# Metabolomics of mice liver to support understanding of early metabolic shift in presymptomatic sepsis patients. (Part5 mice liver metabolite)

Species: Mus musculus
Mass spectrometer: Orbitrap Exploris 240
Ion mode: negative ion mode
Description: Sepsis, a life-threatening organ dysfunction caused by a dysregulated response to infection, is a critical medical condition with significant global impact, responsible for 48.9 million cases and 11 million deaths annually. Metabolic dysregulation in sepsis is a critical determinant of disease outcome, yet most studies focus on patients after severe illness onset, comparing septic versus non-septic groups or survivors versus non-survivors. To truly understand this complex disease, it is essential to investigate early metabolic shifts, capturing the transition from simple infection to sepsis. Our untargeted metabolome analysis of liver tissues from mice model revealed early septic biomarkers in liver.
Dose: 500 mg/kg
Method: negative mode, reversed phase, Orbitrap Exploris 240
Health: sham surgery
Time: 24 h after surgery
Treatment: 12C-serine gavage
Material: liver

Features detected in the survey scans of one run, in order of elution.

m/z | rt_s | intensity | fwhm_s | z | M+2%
363.950 | 300 | 5.4e4 | 3 | - | -
163.929 | 300 | 5.1e4 | 23 | - | -
207.919 | 300 | 5.0e4 | 23 | - | -
325.989 | 301 | 3.8e5 | 3 | 1 | 61
338.015 | 301 | 1.7e5 | 3 | - | -
289.104 | 301 | 1.5e5 | 3 | - | -
300.041 | 301 | 8.6e4 | 3 | - | -
137.036 | 301 | 7.5e4 | 3 | - | -
301.049 | 301 | 7.4e4 | 3 | - | -
290.013 | 301 | 5.8e4 | 3 | - | -
291.021 | 301 | 5.5e4 | 3 | - | -
286.189 | 301 | 2.6e5 | 3 | - | -
529.051 | 302 | 1.7e5 | 3 | - | -
245.097 | 302 | 1.6e5 | 3 | - | -
467.100 | 302 | 1.4e5 | 4 | - | -
102.949 | 303 | 3.1e5 | 5 | - | -
756.485 | 303 | 1.7e5 | 3 | - | -
348.018 | 303 | 1.3e5 | 3 | - | -
358.047 | 303 | 7.8e4 | 3 | - | -
359.055 | 303 | 6.8e4 | 3 | - | -
175.942 | 303 | 6.1e4 | 11 | - | -
571.131 | 303 | 3.7e5 | 2 | - | -
589.074 | 303 | 3.2e5 | 3 | 1 | -
135.032 | 303 | 2.2e5 | 3 | - | -
649.148 | 303 | 2.0e5 | 2 | - | -
557.137 | 303 | 2.0e5 | 3 | - | -
232.931 | 303 | 1.6e5 | 7 | - | -
431.063 | 303 | 1.5e5 | 3 | - | -
588.066 | 303 | 1.5e5 | 3 | - | -
326.057 | 303 | 1.4e5 | 3 | - | -
366.998 | 303 | 1.2e5 | 4 | - | -
363.134 | 303 | 1.2e5 | 3 | - | -
205.035 | 303 | 1.1e5 | 3 | - | -
383.043 | 303 | 1.0e5 | 3 | - | -
598.151 | 303 | 1.0e5 | 2 | - | -
229.937 | 303 | 9.5e4 | 6 | - | -
408.002 | 303 | 8.0e4 | 3 | - | -
157.931 | 303 | 8.0e4 | 6 | - | -
135.029 | 303 | 7.3e4 | 3 | - | -
185.947 | 303 | 6.6e4 | 7 | - | -
512.929 | 303 | 6.4e4 | 4 | - | -
201.071 | 303 | 5.9e4 | 3 | - | -
143.952 | 303 | 5.9e4 | 7 | - | -
191.020 | 303 | 5.1e4 | 5 | - | -
657.062 | 303 | 5.1e4 | 3 | - | -
475.132 | 303 | 4.6e4 | 3 | - | -
141.936 | 303 | 4.5e4 | 5 | - | -
335.061 | 304 | 1.5e5 | 4 | - | -
339.838 | 304 | 8.1e4 | 37 | - | -
625.049 | 304 | 8.0e4 | 3 | - | -
735.004 | 304 | 6.6e4 | 3 | - | -
397.032 | 304 | 4.6e4 | 4 | - | -
401.967 | 305 | 2.3e5 | 5 | 1 | 28
811.417 | 305 | 1.0e5 | 3 | 1 | -
427.915 | 305 | 9.9e4 | 4 | - | -
459.997 | 305 | 8.7e4 | 3 | - | -
429.912 | 305 | 7.4e4 | 4 | - | -
415.231 | 305 | 6.3e4 | 4 | - | -
414.945 | 305 | 5.5e4 | 4 | - | -
395.932 | 305 | 5.1e4 | 4 | - | -
466.923 | 305 | 4.5e4 | 4 | - | -
272.162 | 305 | 3.5e5 | 3 | - | -
561.217 | 305 | 5.7e4 | 3 | - | -
679.080 | 306 | 2.4e5 | 3 | 1 | -
647.143 | 306 | 1.1e5 | 3 | - | -
349.868 | 306 | 7.6e4 | 44 | - | -
386.154 | 306 | 7.4e4 | 3 | - | -
421.209 | 306 | 7.1e4 | 3 | - | -
724.078 | 306 | 6.2e4 | 3 | - | -
267.098 | 307 | 2.8e5 | 3 | 1 | -
345.178 | 307 | 8.1e4 | 3 | - | -
220.065 | 307 | 4.9e4 | 3 | - | -
329.183 | 307 | 1.5e5 | 3 | - | -
311.974 | 307 | 1.3e5 | 3 | - | -
324.168 | 307 | 8.7e4 | 3 | - | -
313.971 | 307 | 7.6e4 | 3 | - | -
237.933 | 307 | 4.8e4 | 12 | - | -
327.987 | 308 | 2.8e5 | 3 | - | -
506.274 | 308 | 2.2e5 | 3 | - | -
330.167 | 308 | 2.1e5 | 3 | - | -
432.124 | 308 | 2.0e5 | 3 | 1 | -
332.031 | 308 | 1.4e5 | 3 | - | -
322.003 | 308 | 1.3e5 | 3 | - | -
354.107 | 308 | 9.6e4 | 3 | - | -
318.131 | 308 | 6.6e4 | 3 | - | -
338.015 | 309 | 1.6e5 | 3 | - | -
361.155 | 309 | 1.4e5 | 3 | - | -
428.215 | 309 | 1.1e5 | 3 | - | -
301.050 | 309 | 9.0e4 | 3 | - | -
300.042 | 309 | 8.8e4 | 3 | - | -
291.021 | 309 | 8.3e4 | 3 | - | -
283.068 | 309 | 5.3e4 | 3 | - | -
348.996 | 309 | 5.2e4 | 4 | - | -
317.093 | 309 | 4.9e4 | 3 | - | -
278.115 | 309 | 2.5e5 | 3 | - | -
237.088 | 309 | 1.0e5 | 3 | - | -
294.110 | 310 | 1.7e5 | 3 | - | -
536.113 | 310 | 1.3e5 | 3 | - | -
316.151 | 310 | 1.1e5 | 3 | - | -
205.840 | 311 | 2.7e5 | 11 | - | -
197.902 | 311 | 1.9e5 | 14 | - | -
211.918 | 311 | 1.7e5 | 14 | - | -
161.850 | 311 | 1.1e5 | 10 | - | -
197.808 | 311 | 9.0e4 | 12 | - | -
255.822 | 311 | 8.5e4 | 14 | - | -
209.834 | 311 | 8.3e4 | 12 | - | -
219.863 | 311 | 8.3e4 | 10 | - | -
238.875 | 311 | 8.2e4 | 12 | - | -
223.902 | 311 | 7.1e4 | 14 | - | -
148.879 | 311 | 6.9e4 | 10 | - | -
293.885 | 311 | 4.8e4 | 12 | - | -
189.870 | 311 | 4.6e4 | 10 | - | -
228.846 | 311 | 4.5e4 | 12 | - | -
138.056 | 311 | 3.1e5 | 3 | - | -
137.899 | 311 | 3.1e5 | 14 | - | -
207.837 | 311 | 2.6e5 | 12 | - | -
306.911 | 311 | 1.4e5 | 3 | - | -
316.940 | 311 | 1.4e5 | 3 | - | -
326.968 | 311 | 1.1e5 | 3 | - | -
163.847 | 311 | 1.1e5 | 11 | - | -
123.902 | 311 | 9.9e4 | 14 | - | -
308.908 | 311 | 8.7e4 | 2 | - | -
195.811 | 311 | 8.6e4 | 12 | - | -
129.867 | 311 | 6.9e4 | 11 | - | -
187.873 | 311 | 6.7e4 | 12 | - | -
153.912 | 311 | 5.2e4 | 14 | - | -
123.878 | 311 | 5.1e4 | 12 | - | -
201.889 | 311 | 4.6e4 | 13 | - | -
119.908 | 311 | 4.6e4 | 4 | - | -
485.284 | 312 | 1.4e5 | 3 | - | -
465.787 | 312 | 6.5e4 | 15 | 1 | -
396.026 | 312 | 5.9e4 | 3 | - | -
303.913 | 312 | 5.1e4 | 14 | - | -
453.787 | 312 | 5.0e4 | 16 | - | -
102.949 | 313 | 3.2e5 | 10 | - | -
533.204 | 313 | 2.8e5 | 3 | 1 | -
336.859 | 313 | 2.7e5 | 16 | 1 | -
180.900 | 313 | 2.5e5 | 15 | - | -
136.910 | 313 | 2.5e5 | 15 | - | -
219.845 | 313 | 2.2e5 | 14 | - | -
155.874 | 313 | 2.0e5 | 15 | - | -
357.225 | 313 | 1.4e5 | 3 | - | -
157.872 | 313 | 1.3e5 | 15 | - | -
136.863 | 313 | 1.1e5 | 16 | - | -
248.887 | 313 | 9.3e4 | 14 | - | -
182.897 | 313 | 9.0e4 | 14 | - | -
138.907 | 313 | 7.8e4 | 16 | - | -
511.793 | 313 | 7.8e4 | 15 | 1 | -
153.900 | 313 | 7.4e4 | 14 | - | -
193.877 | 313 | 7.0e4 | 15 | - | -
199.899 | 313 | 6.4e4 | 15 | - | -
494.790 | 313 | 6.3e4 | 16 | 1 | 51
248.904 | 313 | 6.0e4 | 14 | - | -
373.173 | 313 | 6.0e4 | 3 | - | -
482.790 | 313 | 5.7e4 | 16 | 1 | -
308.864 | 313 | 5.6e4 | 15 | - | -
334.864 | 313 | 4.8e4 | 14 | - | -
210.885 | 313 | 4.6e4 | 14 | - | -
126.881 | 313 | 2.5e5 | 15 | - | -
170.871 | 313 | 2.3e5 | 15 | - | -
167.928 | 313 | 8.5e4 | 14 | - | -
149.887 | 313 | 6.8e4 | 14 | - | -
568.139 | 313 | 6.0e4 | 2 | - | -
386.205 | 313 | 5.2e4 | 3 | - | -
554.295 | 313 | 4.7e4 | 3 | - | -
326.830 | 314 | 1.2e5 | 14 | 1 | -
189.858 | 314 | 9.3e4 | 14 | - | -
91.912 | 314 | 4.8e4 | 13 | - | -
313.971 | 315 | 3.6e5 | 3 | - | -
323.999 | 315 | 2.0e5 | 3 | - | -
287.034 | 315 | 1.8e5 | 3 | - | -
286.026 | 315 | 1.6e5 | 3 | - | -
128.878 | 315 | 1.5e5 | 15 | - | -
402.113 | 315 | 1.2e5 | 3 | - | -
238.858 | 315 | 1.1e5 | 14 | - | -
400.019 | 315 | 8.5e4 | 3 | - | -
289.034 | 315 | 8.0e4 | 3 | - | -
197.890 | 315 | 7.8e4 | 14 | - | -
236.930 | 315 | 7.7e4 | 16 | - | -
277.005 | 315 | 7.4e4 | 3 | - | -
432.964 | 315 | 7.4e4 | 3 | - | -
92.920 | 315 | 6.3e4 | 14 | - | -
255.096 | 315 | 5.3e4 | 3 | - | -
324.096 | 315 | 5.3e4 | 3 | - | -
243.890 | 315 | 4.6e4 | 13 | - | -
239.903 | 315 | 1.8e5 | 26 | - | -
231.871 | 315 | 1.0e5 | 14 | - | -
371.071 | 315 | 8.8e4 | 3 | - | -
281.114 | 316 | 1.8e5 | 3 | - | -
430.194 | 316 | 1.1e5 | 3 | - | -
257.914 | 316 | 9.0e4 | 16 | - | -
481.144 | 316 | 8.1e4 | 3 | - | -
133.907 | 316 | 5.9e4 | 13 | - | -
265.851 | 316 | 5.6e4 | 14 | - | -
538.165 | 317 | 1.7e5 | 3 | 1 | -
172.868 | 317 | 1.5e5 | 15 | - | -
460.205 | 317 | 9.5e4 | 3 | - | -
332.146 | 317 | 5.0e4 | 4 | - | -
321.985 | 318 | 3.5e5 | 3 | - | -
344.183 | 318 | 3.1e5 | 3 | - | -
375.969 | 318 | 3.0e5 | 3 | - | -
385.997 | 318 | 2.4e5 | 3 | - | -
396.026 | 318 | 2.4e5 | 3 | 1 | -
377.966 | 318 | 1.9e5 | 3 | - | -
429.210 | 318 | 8.7e4 | 3 | - | -
834.434 | 318 | 6.8e4 | 3 | 2 | -
387.994 | 318 | 6.1e4 | 3 | - | -
331.178 | 318 | 5.8e4 | 3 | - | -
380.967 | 318 | 4.7e4 | 5 | - | -
332.014 | 319 | 2.6e5 | 3 | - | -
352.031 | 319 | 1.7e5 | 2 | - | -
531.222 | 319 | 1.4e5 | 3 | - | -
323.982 | 319 | 1.3e5 | 3 | - | -
367.990 | 319 | 1.0e5 | 3 | - | -
361.955 | 319 | 6.6e4 | 3 | - | -
155.119 | 319 | 6.3e4 | 3 | - | -
314.057 | 319 | 5.9e4 | 3 | - | -
340.005 | 319 | 3.3e5 | 3 | - | -
342.002 | 319 | 2.0e5 | 3 | - | -
341.013 | 319 | 1.3e5 | 3 | - | -
400.231 | 319 | 1.1e5 | 3 | - | -
343.010 | 319 | 1.0e5 | 3 | - | -
315.065 | 319 | 1.0e5 | 3 | - | -
305.036 | 319 | 8.0e4 | 3 | - | -
486.268 | 319 | 7.6e4 | 3 | - | -
487.279 | 319 | 5.7e4 | 3 | - | -
346.162 | 320 | 1.0e5 | 3 | - | -
527.916 | 320 | 7.7e4 | 3 | 1 | -
354.130 | 320 | 7.2e4 | 3 | - | -
450.981 | 320 | 5.9e4 | 3 | - | -
295.094 | 321 | 3.7e5 | 3 | - | -
427.991 | 321 | 3.6e5 | 3 | 1 | -
372.964 | 321 | 2.3e5 | 3 | 1 | 27
417.962 | 321 | 2.3e5 | 4 | 1 | 32
151.027 | 321 | 2.2e5 | 3 | - | -
351.056 | 321 | 1.9e5 | 3 | - | -
277.083 | 321 | 1.7e5 | 3 | - | -
346.064 | 321 | 1.6e5 | 3 | - | -
482.918 | 321 | 1.3e5 | 3 | 1 | 35
290.118 | 321 | 8.7e4 | 3 | - | -
447.058 | 321 | 8.5e4 | 3 | - | -
423.997 | 321 | 7.5e4 | 3 | - | -
445.907 | 321 | 5.8e4 | 3 | - | -
443.910 | 321 | 4.7e4 | 3 | - | -
309.109 | 321 | 3.3e5 | 3 | 1 | -
316.152 | 321 | 6.2e4 | 3 | - | -
131.035 | 321 | 6.1e4 | 3 | - | -
387.189 | 321 | 4.7e4 | 3 | - | -
721.401 | 322 | 3.0e5 | 3 | 1 | -
380.082 | 323 | 8.0e4 | 3 | - | -
330.167 | 323 | 6.0e4 | 3 | - | -
312.095 | 323 | 9.4e4 | 3 | - | -
390.954 | 323 | 5.8e4 | 4 | - | -
301.131 | 323 | 4.8e4 | 3 | - | -
292.167 | 324 | 3.1e5 | 3 | 1 | -
378.134 | 324 | 1.5e5 | 2 | - | -
245.114 | 324 | 6.6e4 | 3 | - | -
371.071 | 324 | 4.7e4 | 2 | - | -
197.808 | 325 | 9.0e4 | 9 | - | -
255.822 | 325 | 8.4e4 | 9 | - | -
210.885 | 325 | 4.9e4 | 9 | - | -
820.470 | 325 | 4.6e4 | 3 | - | -
229.874 | 326 | 2.5e5 | 9 | - | -
221.842 | 326 | 1.6e5 | 9 | - | -
168.836 | 326 | 9.0e4 | 10 | - | -
149.887 | 326 | 7.4e4 | 9 | - | -
201.889 | 326 | 5.5e4 | 9 | - | -
144.067 | 326 | 3.4e5 | 3 | 1 | -
389.984 | 326 | 2.8e5 | 3 | 1 | 69
400.013 | 326 | 2.0e5 | 3 | - | -
410.042 | 326 | 1.7e5 | 3 | - | -
185.845 | 326 | 1.2e5 | 9 | - | -
288.989 | 326 | 1.2e5 | 3 | - | -
189.858 | 326 | 1.2e5 | 9 | - | -
278.960 | 326 | 1.1e5 | 3 | - | -
365.044 | 326 | 7.3e4 | 3 | - | -
221.093 | 326 | 7.1e4 | 3 | - | -
402.010 | 326 | 6.8e4 | 3 | - | -
314.937 | 326 | 6.7e4 | 3 | - | -
233.963 | 326 | 5.8e4 | 3 | - | -
304.908 | 326 | 5.6e4 | 5 | - | -
74.025 | 326 | 5.4e4 | 3 | - | -
268.932 | 326 | 4.7e4 | 3 | - | -
243.991 | 326 | 4.7e4 | 3 | - | -
233.097 | 327 | 2.5e5 | 3 | - | -
357.961 | 327 | 1.9e5 | 3 | - | -
211.918 | 327 | 1.7e5 | 9 | - | -
197.902 | 327 | 1.6e5 | 9 | - | -
359.958 | 327 | 1.3e5 | 3 | - | -
321.985 | 327 | 1.2e5 | 3 | - | -
389.187 | 327 | 7.2e4 | 3 | - | -
332.014 | 327 | 6.9e4 | 3 | - | -
133.907 | 327 | 5.3e4 | 7 | - | -
227.894 | 328 | 3.0e5 | 9 | 1 | -
274.141 | 328 | 2.0e5 | 3 | - | -
167.928 | 328 | 1.2e5 | 9 | - | -
441.053 | 328 | 1.1e5 | 3 | - | -
451.082 | 328 | 9.3e4 | 3 | - | -
443.050 | 328 | 8.3e4 | 3 | - | -
153.900 | 328 | 7.6e4 | 9 | - | -
430.181 | 328 | 6.7e4 | 3 | - | -
461.110 | 328 | 5.7e4 | 3 | - | -
275.880 | 328 | 5.5e4 | 8 | - | -
141.868 | 328 | 5.3e4 | 9 | - | -
180.900 | 328 | 2.5e5 | 9 | - | -
219.845 | 328 | 2.5e5 | 9 | - | -
187.861 | 328 | 1.6e5 | 9 | - | -
326.830 | 328 | 1.4e5 | 9 | 1 | 34
170.833 | 328 | 1.3e5 | 9 | - | -
257.819 | 328 | 8.9e4 | 9 | - | -
209.834 | 328 | 8.4e4 | 8 | - | -
240.855 | 328 | 7.2e4 | 9 | - | -
258.916 | 328 | 7.1e4 | 10 | - | -
338.859 | 328 | 6.9e4 | 10 | - | -
223.902 | 328 | 6.6e4 | 11 | - | -
238.875 | 328 | 6.4e4 | 9 | - | -
299.063 | 328 | 5.1e4 | 3 | - | -
242.852 | 328 | 4.5e4 | 8 | - | -
136.910 | 329 | 2.5e5 | 9 | - | -
207.837 | 329 | 2.4e5 | 8 | - | -
205.840 | 329 | 2.3e5 | 8 | - | -
183.848 | 329 | 1.7e5 | 9 | - | -
307.856 | 329 | 1.2e5 | 26 | - | -
238.858 | 329 | 1.1e5 | 9 | - | -
163.847 | 329 | 1.0e5 | 8 | - | -
161.850 | 329 | 9.1e4 | 8 | - | -
248.887 | 329 | 8.7e4 | 9 | - | -
138.907 | 329 | 8.3e4 | 9 | - | -
197.890 | 329 | 7.7e4 | 9 | - | -
195.811 | 329 | 7.0e4 | 11 | - | -
199.899 | 329 | 6.6e4 | 9 | - | -
187.873 | 329 | 6.3e4 | 9 | - | -
265.851 | 329 | 6.0e4 | 9 | - | -
243.890 | 329 | 5.4e4 | 9 | - | -
153.913 | 329 | 4.9e4 | 9 | - | -
172.830 | 330 | 8.4e4 | 9 | - | -
207.976 | 330 | 4.9e4 | 27 | - | -
386.118 | 330 | 9.6e4 | 3 | - | -
430.210 | 330 | 9.3e4 | 3 | - | -
334.960 | 330 | 7.5e4 | 4 | - | -
332.964 | 330 | 7.4e4 | 3 | - | -
112.040 | 330 | 5.2e4 | 3 | - | -
334.035 | 330 | 4.9e4 | 3 | - | -
286.177 | 331 | 2.4e5 | 3 | - | -
363.050 | 331 | 2.0e5 | 4 | - | -
296.987 | 331 | 1.8e5 | 4 | - | -
352.101 | 331 | 1.7e5 | 3 | - | -
662.158 | 331 | 1.6e5 | 3 | - | -
385.032 | 331 | 1.5e5 | 4 | - | -
360.177 | 331 | 1.2e5 | 3 | - | -
309.013 | 331 | 1.1e5 | 3 | - | -
298.984 | 331 | 1.1e5 | 3 | - | -
305.989 | 331 | 9.1e4 | 3 | - | -
330.022 | 331 | 8.2e4 | 4 | - | -
431.037 | 331 | 7.5e4 | 3 | - | -
301.152 | 331 | 7.5e4 | 3 | - | -
325.014 | 331 | 7.5e4 | 3 | - | -
429.977 | 331 | 6.8e4 | 3 | - | -
638.916 | 331 | 6.6e4 | 3 | - | -
461.221 | 332 | 3.8e5 | 3 | 1 | -
571.292 | 332 | 3.6e5 | 3 | - | -
400.179 | 332 | 3.2e5 | 3 | 1 | -
435.147 | 332 | 3.0e5 | 3 | - | -
489.167 | 332 | 3.0e5 | 3 | - | -
442.173 | 332 | 2.7e5 | 3 | - | -
536.225 | 332 | 2.6e5 | 2 | - | -
512.156 | 332 | 2.3e5 | 3 | - | -
616.291 | 332 | 2.2e5 | 3 | - | -
392.113 | 332 | 2.1e5 | 3 | - | -
359.055 | 332 | 1.9e5 | 3 | - | -
685.285 | 332 | 1.9e5 | 3 | - | -
513.163 | 332 | 1.9e5 | 3 | - | -
321.001 | 332 | 1.8e5 | 3 | - | -
355.076 | 332 | 1.7e5 | 4 | - | -
326.060 | 332 | 1.6e5 | 3 | - | -
488.178 | 332 | 1.5e5 | 3 | - | -
436.135 | 332 | 1.4e5 | 3 | - | -
386.040 | 332 | 1.4e5 | 4 | - | -
376.011 | 332 | 1.4e5 | 4 | - | -
241.083 | 332 | 1.4e5 | 4 | - | -
463.983 | 332 | 1.3e5 | 4 | - | -
277.060 | 332 | 1.3e5 | 3 | - | -
331.030 | 332 | 1.2e5 | 3 | - | -
263.026 | 332 | 1.2e5 | 4 | - | -
447.177 | 332 | 1.1e5 | 3 | - | -
154.089 | 332 | 1.0e5 | 3 | - | -
480.145 | 332 | 9.3e4 | 3 | - | -
335.043 | 332 | 9.3e4 | 3 | - | -
457.145 | 332 | 8.6e4 | 3 | - | -
390.149 | 332 | 8.4e4 | 3 | - | -
171.116 | 332 | 8.3e4 | 3 | - | -
288.091 | 332 | 8.3e4 | 3 | - | -
255.045 | 332 | 8.1e4 | 3 | - | -
240.109 | 332 | 7.7e4 | 3 | - | -
316.057 | 332 | 7.2e4 | 3 | - | -
591.107 | 332 | 7.1e4 | 3 | - | -
538.222 | 332 | 7.1e4 | 2 | - | -
287.089 | 332 | 7.0e4 | 3 | - | -
262.018 | 332 | 6.6e4 | 3 | - | -
185.947 | 332 | 6.5e4 | 9 | - | -
